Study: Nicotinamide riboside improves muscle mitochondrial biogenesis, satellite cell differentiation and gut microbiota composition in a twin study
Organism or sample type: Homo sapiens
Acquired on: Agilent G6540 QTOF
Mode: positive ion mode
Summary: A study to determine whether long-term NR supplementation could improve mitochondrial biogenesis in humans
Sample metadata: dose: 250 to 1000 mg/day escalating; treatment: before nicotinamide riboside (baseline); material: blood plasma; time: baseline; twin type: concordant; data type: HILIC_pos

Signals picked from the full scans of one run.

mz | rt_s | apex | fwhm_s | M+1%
336.317 | 74 | 1.0e3 | 25 | -
732.343 | 74 | 7.9e2 | 3 | -
621.276 | 74 | 5.8e2 | 4 | -
618.481 | 74 | 1.1e3 | 4 | -
611.245 | 74 | 9.7e2 | 3 | -
282.280 | 74 | 6.5e2 | 13 | -
391.287 | 74 | 6.2e2 | 9 | -
564.306 | 74 | 5.5e2 | 3 | -
59.060 | 74 | 5.2e2 | 11 | -
812.668 | 74 | 3.9e2 | 6 | -
560.311 | 75 | 2.1e3 | 4 | 32
384.346 | 75 | 1.4e3 | 15 | -
591.320 | 75 | 1.3e3 | 9 | 49
719.572 | 75 | 1.3e3 | 6 | 52
504.345 | 75 | 9.5e2 | 4 | -
744.459 | 75 | 6.4e2 | 3 | -
672.526 | 75 | 5.5e2 | 30 | -
601.472 | 75 | 5.0e2 | 10 | -
256.263 | 75 | 4.2e2 | 6 | -
170.129 | 75 | 4.0e2 | 5 | -
593.332 | 76 | 2.0e3 | 4 | 40
244.192 | 76 | 1.4e3 | 13 | -
597.359 | 76 | 9.3e2 | 8 | -
1031.706 | 76 | 8.4e2 | 2 | -
213.196 | 76 | 7.7e2 | 13 | -
378.327 | 76 | 7.5e2 | 9 | -
585.378 | 76 | 7.1e2 | 3 | -
162.127 | 76 | 6.9e2 | 13 | -
721.585 | 76 | 6.5e2 | 6 | -
243.133 | 76 | 5.2e2 | 13 | -
1279.917 | 76 | 4.2e2 | 6 | -
558.296 | 76 | 1.7e3 | 4 | -
105.954 | 76 | 1.5e3 | 15 | -
999.679 | 76 | 1.4e3 | 2 | 50
502.330 | 76 | 1.2e3 | 4 | -
1029.687 | 76 | 1.0e3 | 4 | -
171.149 | 76 | 6.6e2 | 7 | -
314.233 | 76 | 6.4e2 | 4 | -
454.378 | 76 | 5.3e2 | 8 | -
283.178 | 76 | 5.0e2 | 4 | -
289.292 | 76 | 4.6e2 | 5 | -
206.190 | 76 | 4.1e2 | 4 | -
601.266 | 77 | 1.6e3 | 6 | -
537.536 | 77 | 1.4e3 | 10 | 32
717.555 | 77 | 1.4e3 | 6 | 54
466.328 | 77 | 1.0e3 | 4 | -
574.383 | 77 | 7.3e2 | 6 | -
710.207 | 77 | 4.5e2 | 11 | -
590.455 | 77 | 1.8e3 | 4 | 54
1037.655 | 77 | 1.7e3 | 5 | -
271.166 | 77 | 1.3e3 | 3 | -
975.678 | 77 | 1.2e3 | 4 | 52
195.148 | 77 | 9.6e2 | 16 | -
598.383 | 77 | 8.2e2 | 3 | -
574.314 | 77 | 6.2e2 | 3 | -
576.401 | 77 | 4.6e2 | 4 | -
319.282 | 77 | 4.4e2 | 9 | -
1277.902 | 77 | 4.1e2 | 3 | -
566.453 | 78 | 1.9e3 | 4 | 41
128.082 | 78 | 1.7e3 | 3 | -
311.313 | 78 | 1.1e3 | 11 | -
1096.598 | 78 | 7.1e2 | 2 | -
234.220 | 78 | 6.0e2 | 11 | -
195.185 | 78 | 5.3e2 | 26 | -
1253.900 | 78 | 5.2e2 | 3 | -
1303.917 | 78 | 4.7e2 | 7 | -
1013.654 | 79 | 2.6e3 | 3 | 37
185.077 | 79 | 1.5e3 | 5 | -
719.567 | 79 | 1.2e3 | 7 | -
312.326 | 79 | 1.2e3 | 6 | -
595.259 | 79 | 1.0e3 | 4 | 54
150.126 | 79 | 4.9e2 | 4 | -
691.540 | 79 | 4.8e2 | 6 | -
590.321 | 79 | 2.5e3 | 4 | -
989.657 | 79 | 2.3e3 | 2 | 71
606.295 | 79 | 1.3e3 | 3 | -
210.162 | 79 | 5.9e2 | 7 | -
1118.718 | 79 | 5.3e2 | 2 | 63
592.332 | 79 | 5.2e2 | 4 | -
590.381 | 80 | 2.3e3 | 4 | 32
1061.652 | 80 | 1.6e3 | 3 | 53
582.293 | 80 | 1.2e3 | 3 | -
167.093 | 80 | 1.0e3 | 2 | -
300.203 | 80 | 4.1e2 | 5 | -
272.186 | 80 | 2.1e3 | 3 | 17
776.513 | 80 | 9.3e2 | 6 | -
223.217 | 80 | 4.9e2 | 11 | -
440.374 | 80 | 4.6e2 | 6 | -
292.156 | 80 | 4.0e2 | 3 | -
562.325 | 81 | 1.5e3 | 5 | -
1100.645 | 81 | 4.4e2 | 2 | -
206.190 | 81 | 4.3e2 | 4 | -
506.360 | 82 | 2.0e3 | 5 | 34
136.048 | 82 | 1.3e3 | 4 | -
72.044 | 82 | 7.6e2 | 4 | -
1059.738 | 82 | 5.6e2 | 4 | -
528.438 | 82 | 4.4e2 | 5 | -
172.120 | 82 | 2.1e3 | 4 | -
152.022 | 82 | 8.1e2 | 4 | -
409.368 | 82 | 4.3e2 | 8 | -
1567.063 | 83 | 1.8e3 | 2 | 80
1085.660 | 83 | 1.6e3 | 4 | 58
1589.047 | 83 | 1.6e3 | 4 | 86
1587.038 | 83 | 1.2e3 | 3 | 77
672.288 | 83 | 9.7e2 | 2 | -
302.196 | 83 | 8.5e2 | 4 | -
523.071 | 83 | 6.3e2 | 5 | -
525.209 | 83 | 5.8e2 | 4 | -
409.374 | 83 | 5.0e2 | 6 | -
557.448 | 83 | 4.2e2 | 5 | -
560.310 | 84 | 2.3e3 | 4 | 38
536.406 | 84 | 1.9e3 | 4 | 31
1083.649 | 84 | 1.2e3 | 4 | -
534.357 | 84 | 1.0e3 | 2 | -
564.306 | 84 | 7.7e2 | 4 | -
292.050 | 84 | 6.1e2 | 5 | -
580.275 | 84 | 5.9e2 | 3 | -
777.517 | 84 | 4.6e2 | 4 | -
1110.655 | 84 | 4.3e2 | 6 | -
217.015 | 84 | 1.1e3 | 4 | -
621.275 | 84 | 8.2e2 | 4 | -
1070.156 | 84 | 6.6e2 | 2 | -
1586.019 | 84 | 6.3e2 | 3 | -
1096.617 | 84 | 5.8e2 | 2 | -
283.104 | 84 | 5.1e2 | 4 | -
162.128 | 84 | 3.9e2 | 4 | -
682.327 | 85 | 2.1e3 | 3 | 34
1561.014 | 85 | 1.7e3 | 3 | 74
1051.672 | 85 | 1.6e3 | 3 | -
1108.629 | 85 | 1.6e3 | 2 | -
583.254 | 85 | 1.4e3 | 4 | -
988.641 | 85 | 1.1e3 | 2 | -
581.238 | 85 | 9.6e2 | 2 | -
532.338 | 85 | 7.4e2 | 5 | -
337.276 | 85 | 6.2e2 | 5 | -
1582.998 | 85 | 5.2e2 | 2 | -
558.296 | 85 | 2.1e3 | 5 | 41
1559.002 | 85 | 1.7e3 | 3 | -
578.395 | 85 | 9.9e2 | 2 | -
619.251 | 85 | 9.0e2 | 2 | -
523.239 | 85 | 6.5e2 | 5 | -
787.596 | 85 | 5.6e2 | 6 | -
540.307 | 85 | 5.3e2 | 9 | -
312.322 | 85 | 3.9e2 | 4 | -
1054.631 | 86 | 6.1e2 | 3 | -
1279.914 | 86 | 5.9e2 | 7 | 49
1030.133 | 87 | 1.2e3 | 5 | 81
1533.997 | 87 | 8.4e2 | 4 | -
595.253 | 87 | 7.7e2 | 2 | -
783.468 | 87 | 5.9e2 | 3 | -
1301.900 | 87 | 4.4e2 | 7 | -
313.274 | 87 | 1.8e3 | 4 | -
257.114 | 87 | 7.0e2 | 4 | -
599.442 | 87 | 6.4e2 | 4 | -
1277.903 | 87 | 5.0e2 | 5 | -
283.237 | 87 | 4.5e2 | 4 | -
258.111 | 88 | 2.5e3 | 6 | -
166.063 | 88 | 2.4e3 | 6 | -
554.392 | 88 | 2.3e3 | 4 | -
318.228 | 88 | 2.1e3 | 4 | -
1508.988 | 88 | 1.4e3 | 4 | 100
1031.639 | 88 | 1.0e3 | 4 | -
1532.985 | 88 | 4.5e2 | 4 | -
670.328 | 88 | 4.3e2 | 4 | -
1018.128 | 88 | 2.5e3 | 2 | 74
1044.583 | 88 | 1.4e3 | 4 | 58
104.107 | 88 | 1.1e3 | 7 | -
1484.990 | 88 | 1.0e3 | 3 | 78
1253.900 | 88 | 6.3e2 | 4 | -
1266.297 | 88 | 6.0e2 | 2 | -
523.800 | 88 | 5.0e2 | 4 | -
200.137 | 88 | 4.1e2 | 5 | -
497.259 | 89 | 7.5e2 | 3 | -
208.134 | 89 | 7.2e2 | 4 | -
771.473 | 89 | 4.8e2 | 4 | -
595.258 | 90 | 1.5e3 | 3 | 43
1011.641 | 90 | 1.4e3 | 4 | 58
1035.638 | 90 | 6.8e2 | 4 | 53
186.124 | 90 | 4.2e2 | 4 | -
143.089 | 90 | 4.1e2 | 6 | -
1001.660 | 90 | 1.9e3 | 4 | 45
976.651 | 90 | 1.3e3 | 4 | -
504.306 | 90 | 1.2e3 | 4 | -
227.175 | 90 | 1.2e3 | 9 | -
506.325 | 90 | 1.1e3 | 5 | -
532.281 | 90 | 8.7e2 | 5 | -
158.103 | 90 | 7.9e2 | 2 | -
785.582 | 90 | 6.8e2 | 10 | -
481.347 | 90 | 4.9e2 | 6 | -
148.112 | 90 | 4.0e2 | 3 | -
640.318 | 91 | 1.6e3 | 3 | 33
59.060 | 91 | 5.0e2 | 7 | -
199.128 | 91 | 4.4e2 | 7 | -
582.242 | 91 | 4.2e2 | 4 | -
574.317 | 91 | 7.7e2 | 5 | -
229.198 | 91 | 6.2e2 | 9 | -
285.297 | 91 | 5.8e2 | 11 | -
347.312 | 91 | 4.9e2 | 7 | -
237.233 | 91 | 4.2e2 | 2 | -
408.331 | 91 | 4.2e2 | 5 | -
